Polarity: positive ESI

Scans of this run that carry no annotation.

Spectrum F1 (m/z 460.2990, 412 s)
85.0640 | 49; 85.0992 | 43; 89.0583 | 41; 103.0742 | 49; 105.0673 | 33; 133.0907 | 59; 169.0530 | 43; 199.1289 | 45; 208.9977 | 27; 221.1325 | 53; 223.0612 | 89; 225.0405 | 105; 265.1407 | 37; 276.1517 | 45; 283.0872 | 30; 294.7146 | 49; 299.0793 | 27; 331.1666 | 40; 345.2574 | 46; 347.0121 | 48; 351.1989 | 65; 355.0693 | 33; 362.2338 | 51; 371.1062 | 30; 393.2005 | 43; 410.8763 | 33; 414.3488 | 40; 415.7420 | 48; 424.9161 | 46; 429.3350 | 32; 437.2278 | 30; 457.3577 | 115; 457.7922 | 88; 458.2543 | 33; 458.3873 | 33; 460.2983 | 1000

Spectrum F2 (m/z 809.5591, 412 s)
148.1189 | 14; 151.1136 | 14; 189.0878 | 10; 197.1333 | 14; 208.0000 | 14; 216.9255 | 10; 226.0203 | 12; 237.0233 | 13; 269.1507 | 12; 270.3026 | 15; 289.8940 | 19; 291.0737 | 19; 359.6771 | 17; 423.3360 | 11; 425.2704 | 11; 458.9118 | 12; 471.1705 | 15; 482.3144 | 12; 521.2626 | 17; 564.7200 | 14; 571.9332 | 15; 590.5574 | 12; 607.3705 | 17; 620.5424 | 14; 632.0327 | 14; 641.5000 | 14; 671.1111 | 13; 688.9507 | 17; 702.7715 | 12; 754.9034 | 11; 765.9938 | 12; 772.3757 | 11; 806.5190 | 12; 806.5963 | 12; 807.5257 | 23; 809.5628 | 1000

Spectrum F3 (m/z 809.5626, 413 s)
158.1557 | 12; 176.8870 | 9; 181.0466 | 8; 184.0736 | 8; 199.0849 | 9; 208.0064 | 8; 267.1189 | 7; 330.1976 | 8; 331.1740 | 7; 355.1829 | 9; 371.2438 | 8; 377.3325 | 7; 381.1721 | 13; 396.3637 | 7; 416.2574 | 10; 429.3031 | 10; 443.2038 | 10; 451.2775 | 12; 479.2969 | 9; 515.2838 | 8; 553.2684 | 8; 591.3536 | 9; 600.8253 | 8; 627.5375 | 11; 636.4871 | 9; 640.1870 | 10; 648.1665 | 13; 681.2051 | 10; 696.1806 | 9; 730.0790 | 8; 767.3329 | 14; 789.4959 | 12; 805.6143 | 17; 806.4938 | 13; 807.5116 | 18; 809.5610 | 1000

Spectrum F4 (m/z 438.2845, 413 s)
89.0601 | 58; 133.0874 | 33; 159.0186 | 26; 169.1934 | 34; 210.1095 | 38; 227.1783 | 21; 230.1948 | 26; 238.1326 | 28; 239.0328 | 23; 297.1747 | 20; 313.1133 | 23; 329.1919 | 32; 333.2302 | 25; 337.1676 | 41; 377.2190 | 27; 398.9797 | 32; 435.2746 | 41; 435.7785 | 68; 438.2892 | 1000

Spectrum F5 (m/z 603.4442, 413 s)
109.1019 | 40; 283.2594 | 31; 296.1542 | 31; 316.2282 | 31; 331.2028 | 67; 347.2096 | 109; 353.2776 | 59; 373.1337 | 31; 395.2599 | 55; 399.2850 | 40; 399.9460 | 30; 411.3571 | 45; 426.8455 | 31; 440.3008 | 28; 461.2119 | 45; 469.0815 | 33; 469.3512 | 33; 481.3522 | 44; 522.0283 | 30; 545.3513 | 33; 556.8403 | 30; 560.0148 | 39; 562.6655 | 40; 567.3210 | 47; 569.4590 | 36; 570.8860 | 64; 582.1312 | 34; 583.3383 | 47; 584.4028 | 28; 585.2657 | 36; 599.8898 | 126; 600.4009 | 103; 600.4489 | 83; 600.8720 | 28; 600.9089 | 39; 603.4424 | 1000

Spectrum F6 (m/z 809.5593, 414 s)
87.0455 | 17; 133.0837 | 9; 136.0057 | 8; 191.1423 | 10; 200.1120 | 16; 284.2662 | 10; 397.2739 | 8; 412.1318 | 10; 413.3232 | 10; 437.3467 | 10; 451.0253 | 11; 461.0077 | 12; 561.5219 | 7; 591.6650 | 19; 613.3720 | 10; 639.3962 | 7; 680.7168 | 10; 681.0665 | 8; 711.9941 | 8; 719.1304 | 14; 721.5031 | 8; 773.5466 | 14; 775.4533 | 8; 799.0408 | 8; 801.8640 | 7; 805.5885 | 19; 806.5026 | 10; 806.6556 | 7; 807.3975 | 13; 807.4798 | 8; 809.5583 | 1000

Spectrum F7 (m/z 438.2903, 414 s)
89.0618 | 78; 113.1331 | 43; 120.0886 | 39; 133.0828 | 39; 139.1470 | 52; 157.1017 | 49; 161.1230 | 37; 177.1129 | 88; 189.0432 | 56; 189.0871 | 45; 190.9647 | 41; 210.1190 | 47; 210.9556 | 45; 217.0116 | 34; 235.1247 | 45; 247.0936 | 39; 252.1292 | 39; 273.2617 | 30; 276.7179 | 49; 291.1179 | 60; 337.1194 | 65; 347.1762 | 39; 400.2505 | 34; 412.3047 | 47; 435.7833 | 73; 436.2554 | 47; 438.2894 | 1000

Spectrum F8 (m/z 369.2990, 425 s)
139.1130 | 51; 149.0197 | 59; 169.0521 | 47; 175.1271 | 47; 242.1879 | 59; 349.1096 | 64; 349.2237 | 69; 353.3316 | 61; 367.2011 | 56; 367.2298 | 103; 369.2979 | 1000

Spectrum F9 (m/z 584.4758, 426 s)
85.0976 | 124; 89.0576 | 176; 95.0793 | 103; 113.1342 | 81; 133.0865 | 356; 140.9354 | 90; 148.1045 | 159; 163.0734 | 112; 177.1095 | 159; 178.1093 | 94; 181.0824 | 103; 184.0736 | 133; 227.2572 | 124; 239.1495 | 176; 243.1465 | 163; 255.0350 | 112; 273.0736 | 112; 285.2719 | 90; 326.0502 | 94; 327.2114 | 86; 329.3082 | 107; 391.3498 | 94; 393.9719 | 112; 399.2187 | 86; 428.1544 | 99; 456.7583 | 112; 535.6743 | 180; 567.2818 | 90; 567.4445 | 648; 568.4619 | 266; 573.8957 | 107; 574.8317 | 133; 581.3990 | 159; 581.4478 | 103; 582.8853 | 86; 584.4761 | 1000

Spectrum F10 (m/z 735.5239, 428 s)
184.0729 | 54; 189.0035 | 28; 197.1345 | 25; 263.2395 | 20; 289.1331 | 20; 309.1602 | 19; 311.1972 | 23; 314.9791 | 19; 318.2168 | 46; 323.1619 | 26; 401.2346 | 23; 407.3235 | 31; 415.2016 | 19; 417.1719 | 20; 429.3812 | 32; 533.3014 | 30; 575.0392 | 38; 578.5278 | 32; 595.1484 | 31; 615.3583 | 20; 624.4042 | 29; 630.0401 | 38; 680.3862 | 22; 717.4150 | 22; 726.9011 | 41; 731.4661 | 26; 732.4907 | 19; 733.4476 | 46; 733.5070 | 49; 735.5227 | 1000

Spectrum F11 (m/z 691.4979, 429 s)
101.0220 | 20; 120.9684 | 23; 142.9388 | 25; 177.0803 | 38; 182.1315 | 25; 197.0751 | 23; 265.1519 | 21; 281.1674 | 22; 330.7351 | 19; 386.2397 | 27; 401.1720 | 31; 409.1834 | 20; 431.2614 | 20; 431.3098 | 20; 483.3593 | 27; 523.4542 | 22; 549.1263 | 19; 629.3148 | 28; 629.3741 | 23; 631.6843 | 23; 633.4816 | 20; 638.4161 | 17; 657.4384 | 32; 674.6756 | 32; 687.3131 | 27; 688.4120 | 25; 688.5217 | 29; 688.9153 | 49; 689.4156 | 59; 691.5005 | 1000

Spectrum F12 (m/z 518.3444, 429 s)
133.0851 | 57; 135.1003 | 69; 163.1037 | 81; 166.0931 | 87; 181.0351 | 87; 183.1998 | 60; 205.1338 | 66; 274.1425 | 90; 283.1678 | 66; 325.1817 | 60; 341.2670 | 60; 343.2144 | 60; 367.2210 | 69; 387.2890 | 48; 424.0032 | 63; 467.3304 | 63; 471.3532 | 90; 473.3177 | 72; 497.0759 | 78; 499.3702 | 75; 499.9748 | 66; 515.3460 | 90; 515.3875 | 234; 516.3559 | 111; 516.3987 | 87; 518.3416 | 1000

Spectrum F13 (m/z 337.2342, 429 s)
149.0194 | 64; 164.9215 | 42; 191.0977 | 44; 216.0683 | 47; 231.9713 | 44; 247.9879 | 42; 252.1150 | 71; 265.1442 | 47; 276.8721 | 64; 309.8912 | 64; 334.8962 | 47; 337.2367 | 1000

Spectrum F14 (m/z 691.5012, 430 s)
85.1006 | 28; 125.0950 | 21; 155.1417 | 20; 221.1499 | 22; 224.9211 | 23; 227.1240 | 21; 246.9408 | 27; 249.1483 | 22; 263.1567 | 27; 264.9464 | 24; 281.1766 | 27; 305.0812 | 25; 307.1591 | 27; 330.2196 | 39; 337.2466 | 43; 349.2104 | 21; 392.2086 | 28; 420.2572 | 22; 456.2438 | 24; 485.3233 | 20; 507.2685 | 29; 526.6403 | 28; 535.3522 | 22; 536.2102 | 24; 537.2845 | 24; 549.4106 | 27; 609.1891 | 31; 624.0652 | 24; 629.3296 | 24; 634.4131 | 22; 685.7983 | 21; 687.5417 | 28; 688.4042 | 25; 689.0248 | 30; 689.4119 | 25; 691.4955 | 1000

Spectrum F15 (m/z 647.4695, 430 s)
83.0098 | 30; 89.0564 | 42; 151.1109 | 23; 165.1236 | 35; 171.0730 | 38; 180.0722 | 33; 184.0734 | 55; 220.1540 | 32; 243.0627 | 30; 276.1577 | 48; 283.2678 | 36; 284.2166 | 39; 284.2701 | 32; 287.8811 | 33; 304.2349 | 32; 319.0052 | 30; 325.1198 | 42; 337.2309 | 42; 361.0349 | 26; 363.9328 | 45; 389.2115 | 78; 485.3506 | 26; 521.3924 | 29; 554.2725 | 33; 577.4272 | 32; 581.3874 | 49; 585.2364 | 29; 587.1888 | 25; 612.0378 | 41; 626.4430 | 32; 631.3712 | 25; 644.0198 | 181; 644.9999 | 49; 645.4550 | 32; 645.7652 | 23; 647.4684 | 1000

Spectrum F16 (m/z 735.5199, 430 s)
89.0617 | 53; 113.0614 | 35; 152.0897 | 25; 176.0013 | 35; 184.9569 | 36; 198.1410 | 31; 229.9786 | 29; 252.1136 | 50; 257.0826 | 33; 264.2065 | 31; 285.2698 | 36; 294.8696 | 39; 309.2668 | 26; 326.0391 | 24; 363.0370 | 26; 405.2016 | 33; 411.3093 | 25; 427.1407 | 29; 435.2325 | 32; 479.3220 | 32; 533.3524 | 29; 540.3997 | 38; 545.2756 | 25; 550.6246 | 46; 585.4277 | 26; 587.0792 | 32; 708.9438 | 39; 715.6030 | 53; 731.3674 | 31; 731.4177 | 33; 732.3722 | 25; 732.4316 | 29; 732.5189 | 25; 733.4514 | 64; 733.7654 | 39; 735.5225 | 1000

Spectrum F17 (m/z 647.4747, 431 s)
133.0861 | 32; 163.0253 | 31; 169.0845 | 22; 175.1511 | 22; 197.0782 | 41; 202.9223 | 27; 204.1322 | 45; 223.1201 | 22; 230.1181 | 24; 243.1334 | 22; 256.1782 | 28; 313.8732 | 20; 315.2086 | 19; 351.1880 | 27; 355.0146 | 22; 417.2452 | 21; 438.3459 | 24; 455.9301 | 36; 465.2512 | 25; 478.7826 | 22; 560.8026 | 33; 582.4775 | 32; 586.3322 | 20; 628.9668 | 25; 632.3690 | 27; 643.9198 | 29; 643.9886 | 21; 644.0446 | 27; 644.4569 | 25; 645.0193 | 26; 645.1409 | 27; 645.3015 | 36; 645.4691 | 19; 647.4761 | 1000

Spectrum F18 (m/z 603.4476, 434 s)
89.0583 | 64; 118.0922 | 23; 127.1500 | 18; 133.0862 | 29; 134.0871 | 22; 149.0206 | 28; 159.0211 | 16; 165.0903 | 16; 177.0956 | 23; 193.1524 | 19; 206.0694 | 24; 213.1501 | 31; 265.1590 | 21; 275.1636 | 18; 285.2603 | 22; 298.1621 | 27; 301.2111 | 23; 304.2235 | 21; 335.2906 | 23; 361.0445 | 21; 371.2321 | 16; 413.3031 | 17; 417.2163 | 20; 440.2265 | 23; 482.2782 | 17; 505.3591 | 47; 507.2753 | 17; 523.2940 | 28; 523.9643 | 17; 529.4401 | 27; 538.2807 | 19; 577.8610 | 20; 585.3123 | 23; 600.3953 | 19; 601.4041 | 37; 603.4434 | 1000

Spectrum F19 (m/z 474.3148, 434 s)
87.0819 | 76; 89.0505 | 61; 89.0614 | 89; 117.0924 | 92; 123.0897 | 86; 171.0777 | 61; 191.1293 | 80; 207.0780 | 80; 215.1777 | 73; 288.1015 | 108; 329.2411 | 64; 364.2241 | 57; 387.3100 | 51; 399.1168 | 80; 456.3118 | 70; 471.3442 | 191; 472.3392 | 80; 472.3693 | 64; 472.4049 | 96; 474.3172 | 1000

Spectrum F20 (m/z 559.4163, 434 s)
137.0600 | 61; 149.0956 | 36; 182.0842 | 43; 183.2131 | 74; 213.2119 | 49; 254.1420 | 45; 259.0906 | 51; 283.2746 | 42; 286.9612 | 36; 286.9979 | 36; 301.1376 | 43; 306.2008 | 33; 318.1865 | 34; 397.2504 | 36; 435.0416 | 29; 455.2999 | 31; 499.3377 | 31; 513.8736 | 34; 515.2769 | 38; 519.3057 | 29; 521.3969 | 40; 523.3494 | 63; 524.3495 | 33; 540.9316 | 33; 545.9500 | 43; 550.9095 | 47; 551.8860 | 72; 556.3694 | 43; 557.7399 | 51; 559.4240 | 1000

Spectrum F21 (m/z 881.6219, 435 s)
79.0397 | 97; 184.0733 | 65; 197.1111 | 100; 218.1420 | 84; 309.1884 | 84; 382.1458 | 55; 505.3486 | 74; 507.3152 | 68; 563.1904 | 61; 565.3298 | 52; 569.0302 | 52; 569.5232 | 81; 609.4016 | 74; 635.9339 | 61; 641.7872 | 58; 642.3826 | 120; 644.0169 | 58; 663.4191 | 74; 732.4823 | 58; 755.4586 | 52; 856.0035 | 55; 877.4944 | 78; 877.5590 | 68; 878.6765 | 155; 879.4677 | 55; 879.5111 | 61; 881.6180 | 1000

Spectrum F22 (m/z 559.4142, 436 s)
82.9397 | 31; 87.0799 | 45; 89.0475 | 34; 95.0830 | 24; 163.1627 | 34; 177.0063 | 25; 183.0991 | 35; 206.1954 | 33; 280.2323 | 23; 282.2887 | 31; 321.1058 | 28; 371.7406 | 30; 397.2737 | 69; 431.2598 | 24; 493.0101 | 33; 501.8784 | 31; 503.0587 | 30; 514.5111 | 40; 515.2885 | 48; 528.5299 | 25; 530.0431 | 27; 556.9175 | 24; 557.3109 | 33; 559.4171 | 1000

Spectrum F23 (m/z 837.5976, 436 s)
193.0556 | 41; 253.1386 | 61; 265.2577 | 61; 271.0584 | 46; 287.0733 | 46; 301.2140 | 41; 313.0714 | 66; 330.3030 | 61; 350.2697 | 44; 396.3325 | 49; 434.3394 | 58; 494.3429 | 49; 569.3488 | 51; 592.3968 | 39; 639.4622 | 39; 651.3714 | 63; 653.5510 | 41; 655.5635 | 46; 668.4805 | 41; 673.4644 | 39; 699.1248 | 44; 717.2729 | 49; 721.0343 | 41; 793.7927 | 39; 815.5034 | 41; 833.4386 | 49; 833.4918 | 46; 833.6373 | 46; 835.5762 | 99; 837.5880 | 1000

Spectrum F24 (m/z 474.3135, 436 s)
133.0809 | 60; 137.1333 | 67; 177.1172 | 51; 185.0486 | 102; 200.1142 | 67; 217.1150 | 98; 224.1357 | 114; 235.1506 | 54; 263.1323 | 133; 287.1731 | 70; 287.2013 | 105; 307.1188 | 63; 330.2040 | 76; 396.1774 | 102; 412.3894 | 73; 419.0137 | 60; 419.2431 | 54; 429.2707 | 57; 430.9927 | 70; 471.3350 | 83; 471.3691 | 321; 472.3023 | 76; 472.3818 | 149; 474.3135 | 1000

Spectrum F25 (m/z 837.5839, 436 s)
165.0837 | 78; 193.1159 | 69; 194.8867 | 45; 236.0461 | 55; 295.2032 | 45; 340.2447 | 52; 359.0773 | 50; 360.4323 | 48; 375.2099 | 62; 417.3321 | 38; 450.1570 | 38; 457.2165 | 43; 557.4299 | 38; 629.4031 | 43; 652.5287 | 45; 653.5555 | 83; 660.4428 | 57; 681.3617 | 40; 689.3834 | 62; 707.4765 | 40; 719.5106 | 88; 723.4493 | 52; 742.4047 | 52; 779.5494 | 62; 786.5179 | 38; 812.8983 | 43; 816.5487 | 48; 824.9875 | 50; 833.6147 | 40; 834.4246 | 38; 834.4939 | 69; 834.9857 | 45; 835.1063 | 45; 835.5250 | 116; 837.5875 | 1000

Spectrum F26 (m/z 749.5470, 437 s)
131.0868 | 683; 147.0826 | 415; 154.0462 | 756; 168.9643 | 854; 170.8967 | 463; 193.7826 | 756; 249.0759 | 537; 384.1451 | 439; 403.3281 | 463; 435.3225 | 390; 475.9706 | 585; 479.1248 | 439; 507.8719 | 634; 536.3828 | 463; 540.0178 | 634; 542.3266 | 463; 628.4100 | 585; 639.3926 | 390; 673.0598 | 463; 679.4521 | 683; 690.3375 | 634; 707.0917 | 439; 711.2043 | 439; 711.4041 | 390; 730.4857 | 463; 745.4903 | 683; 745.9586 | 1000; 746.4873 | 878; 747.3836 | 829; 747.4354 | 512; 747.4877 | 463

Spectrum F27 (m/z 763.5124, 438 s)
112.1235 | 846; 221.0602 | 461; 239.9742 | 461; 258.1802 | 513; 272.0671 | 487; 298.1636 | 436; 306.0851 | 487; 319.1688 | 410; 354.3127 | 590; 355.1956 | 538; 396.2023 | 564; 411.1360 | 436; 411.2645 | 513; 435.3070 | 538; 449.4282 | 461; 505.3407 | 513; 577.5167 | 564; 584.2886 | 487; 587.0698 | 436; 589.3773 | 615; 602.5183 | 846; 607.3246 | 718; 614.8157 | 436; 658.4320 | 590; 697.3880 | 641; 699.2125 | 513; 715.0532 | 692; 729.5332 | 487; 737.4017 | 436; 742.8429 | 615; 744.2363 | 461; 746.2803 | 538; 758.7870 | 461; 760.4548 | 1000; 760.8748 | 820; 761.5235 | 667

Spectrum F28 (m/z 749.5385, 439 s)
87.0430 | 43; 168.9661 | 36; 178.0237 | 40; 184.0752 | 68; 201.1590 | 34; 216.9241 | 38; 243.1921 | 36; 247.0472 | 49; 261.1360 | 30; 275.2745 | 47; 288.2736 | 43; 311.2914 | 49; 323.2438 | 32; 351.2563 | 32; 389.0007 | 42; 393.9682 | 38; 395.0911 | 64; 423.2174 | 32; 468.9754 | 32; 503.3237 | 38; 541.1483 | 55; 543.4445 | 30; 653.5541 | 40; 695.4504 | 34; 710.2829 | 36; 729.4185 | 34; 745.4741 | 47; 745.6538 | 34; 746.4846 | 70; 747.5142 | 149; 749.5397 | 1000

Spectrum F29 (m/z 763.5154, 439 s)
133.0756 | 57; 164.1463 | 107; 173.1322 | 82; 184.0743 | 66; 198.8262 | 54; 225.1073 | 82; 230.0420 | 73; 234.1282 | 60; 307.2931 | 54; 410.1082 | 50; 451.3306 | 57; 459.0219 | 60; 468.2076 | 57; 481.2932 | 50; 485.2956 | 60; 503.3645 | 63; 687.5081 | 107; 704.4802 | 76; 718.3293 | 50; 724.9455 | 50; 727.4518 | 63; 743.5184 | 50; 760.4835 | 76; 760.9941 | 110; 761.5291 | 95; 761.9041 | 69; 763.5182 | 1000

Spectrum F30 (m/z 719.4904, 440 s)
109.0637 | 47; 137.0442 | 40; 165.0878 | 32; 248.0443 | 36; 253.1177 | 31; 285.2663 | 40; 295.1360 | 40; 341.1967 | 32; 343.1065 | 45; 352.9644 | 45; 357.3488 | 54; 361.8052 | 52; 413.3503 | 29; 456.3716 | 45; 506.3624 | 29; 513.2968 | 34; 545.3192 | 32; 621.5120 | 34; 648.9485 | 32; 662.5035 | 41; 662.8928 | 65; 680.4305 | 34; 682.0005 | 29; 686.9545 | 38; 698.8301 | 43; 703.4034 | 32; 706.5164 | 29; 715.9738 | 43; 716.4301 | 31; 717.4532 | 70; 717.5357 | 47; 719.4952 | 1000

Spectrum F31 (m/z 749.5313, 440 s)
133.0897 | 63; 184.0484 | 49; 215.1124 | 56; 215.9885 | 49; 226.0404 | 58; 286.1779 | 40; 287.1057 | 47; 361.1494 | 63; 382.2119 | 54; 401.2317 | 61; 477.2329 | 61; 488.3003 | 70; 520.8106 | 42; 521.3568 | 49; 557.9969 | 42; 563.3875 | 49; 585.3678 | 42; 606.8855 | 65; 675.5017 | 37; 692.4839 | 65; 731.8498 | 40; 745.5131 | 49; 746.0509 | 37; 746.4149 | 56; 746.4640 | 61; 747.1683 | 40; 747.4857 | 54; 747.5192 | 84; 747.5677 | 49; 749.5388 | 1000

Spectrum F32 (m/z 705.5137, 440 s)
146.8959 | 68; 184.0680 | 124; 185.1319 | 84; 227.1382 | 73; 239.0383 | 76; 245.1389 | 56; 277.2825 | 51; 339.1383 | 53; 341.0703 | 48; 398.2529 | 66; 409.0267 | 101; 416.2271 | 66; 455.3368 | 43; 496.3456 | 66; 523.4755 | 51; 541.2185 | 40; 550.0703 | 58; 589.4352 | 40; 600.4056 | 53; 627.8669 | 46; 645.1777 | 68; 659.4585 | 43; 670.9662 | 40; 672.1216 | 68; 702.4452 | 43; 702.8837 | 51; 703.3589 | 43; 703.4639 | 53; 705.5116 | 1000

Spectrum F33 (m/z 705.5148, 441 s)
81.0649 | 359; 109.0641 | 585; 111.0412 | 434; 184.0726 | 472; 189.1036 | 378; 201.1361 | 491; 205.1887 | 491; 223.1355 | 434; 285.2826 | 340; 319.1126 | 396; 355.2573 | 340; 367.8699 | 472; 405.2571 | 415; 428.3251 | 359; 477.3346 | 302; 490.1237 | 472; 514.9664 | 321; 558.3358 | 453; 640.9712 | 359; 641.4291 | 302; 643.9205 | 340; 643.9561 | 359; 644.0212 | 1000; 648.4915 | 396; 665.4316 | 491; 701.9110 | 434; 701.9553 | 623; 702.9429 | 491; 703.4772 | 509

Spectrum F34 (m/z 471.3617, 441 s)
80.0549 | 90; 119.0891 | 66; 151.0098 | 61; 153.1004 | 66; 180.1017 | 66; 192.1149 | 42; 199.1414 | 45; 219.0010 | 56; 232.9574 | 42; 313.2762 | 74; 326.2766 | 66; 385.2214 | 66; 414.2626 | 50; 425.1947 | 61; 468.2258 | 53; 468.3481 | 50; 469.3397 | 117; 471.3625 | 1000

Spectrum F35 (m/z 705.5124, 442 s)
121.1053 | 39; 133.0862 | 59; 146.1117 | 31; 215.0197 | 33; 231.9205 | 35; 232.8415 | 50; 233.2703 | 33; 249.2548 | 33; 251.1278 | 35; 311.2882 | 43; 312.2983 | 33; 382.2964 | 31; 385.2011 | 56; 418.8371 | 33; 423.2239 | 33; 437.2325 | 30; 443.2866 | 31; 472.3471 | 31; 519.3677 | 48; 541.3203 | 52; 565.0291 | 30; 600.2560 | 31; 643.0287 | 43; 644.0244 | 50; 684.2903 | 48; 694.0015 | 31; 701.1670 | 41; 702.2955 | 30; 702.4512 | 76; 702.5051 | 52; 702.6361 | 54; 703.0519 | 31; 703.4761 | 80; 703.5248 | 72; 705.5154 | 1000

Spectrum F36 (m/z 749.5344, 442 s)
125.0707 | 37; 131.0667 | 42; 145.1009 | 28; 190.1148 | 32; 266.9539 | 32; 289.0452 | 37; 310.3140 | 36; 312.2914 | 29; 383.1372 | 39; 414.3730 | 28; 417.2290 | 29; 433.2273 | 32; 436.9991 | 28; 472.2840 | 55; 488.2820 | 31; 493.1641 | 32; 493.3855 | 26; 526.9646 | 42; 585.3934 | 29; 594.9274 | 31; 623.9680 | 28; 633.4035 | 52; 645.4369 | 31; 647.3080 | 28; 659.1938 | 36; 705.9409 | 28; 713.4362 | 26; 715.0308 | 28; 745.0990 | 31; 746.4561 | 26; 746.5166 | 44; 746.7597 | 32; 747.4550 | 66; 749.5386 | 1000

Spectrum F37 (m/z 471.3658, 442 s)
109.1025 | 91; 118.9914 | 60; 133.1052 | 60; 147.0985 | 125; 153.0822 | 60; 162.1192 | 57; 179.0865 | 54; 182.1245 | 91; 221.1357 | 83; 259.0549 | 57; 270.3249 | 105; 329.2918 | 60; 429.3705 | 57; 455.3364 | 46; 459.3084 | 57; 469.2200 | 74; 469.3150 | 94; 469.8147 | 54; 471.3656 | 1000

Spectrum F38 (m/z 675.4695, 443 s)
123.0438 | 68; 149.1222 | 59; 156.0999 | 42; 160.9593 | 44; 177.1099 | 37; 231.1023 | 88; 265.1789 | 73; 311.2985 | 97; 313.1679 | 73; 365.1616 | 48; 367.1791 | 37; 367.8724 | 70; 383.2089 | 35; 386.2072 | 51; 391.2442 | 51; 399.1040 | 40; 424.2122 | 62; 462.2672 | 48; 496.1388 | 68; 525.2653 | 40; 526.3094 | 37; 531.2927 | 48; 570.3964 | 46; 619.4627 | 48; 641.2318 | 40; 654.4527 | 35; 662.2302 | 44; 672.4235 | 46; 672.5494 | 37; 672.9413 | 44; 673.4124 | 70; 673.4656 | 37; 675.4716 | 1000

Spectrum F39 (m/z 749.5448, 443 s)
187.1158 | 50; 203.0608 | 48; 221.1282 | 41; 275.1987 | 39; 348.1735 | 48; 373.0725 | 59; 443.7514 | 50; 527.2027 | 50; 562.5273 | 39; 564.4761 | 43; 569.3412 | 37; 647.4383 | 37; 649.3580 | 48; 686.9571 | 53; 705.3785 | 41; 707.2685 | 59; 745.9850 | 50; 746.4896 | 62; 746.5884 | 53; 747.4758 | 84; 747.5449 | 39; 749.5402 | 1000

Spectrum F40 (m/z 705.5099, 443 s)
90.9767 | 36; 121.1041 | 31; 146.9824 | 40; 161.1274 | 43; 184.2096 | 33; 210.0100 | 41; 221.1451 | 36; 243.9146 | 41; 269.0502 | 31; 280.1976 | 31; 311.2904 | 31; 312.3018 | 29; 345.1195 | 34; 375.2962 | 31; 388.8647 | 29; 399.3426 | 52; 413.3002 | 40; 447.1675 | 40; 486.3051 | 48; 512.9575 | 31; 518.3478 | 50; 521.4315 | 34; 542.6600 | 29; 547.3997 | 31; 604.3492 | 29; 631.4406 | 29; 644.0098 | 57; 671.9319 | 45; 684.4775 | 43; 686.7839 | 31; 690.0770 | 41; 701.9418 | 34; 702.9216 | 34; 703.4307 | 40; 703.4999 | 31; 705.5067 | 1000
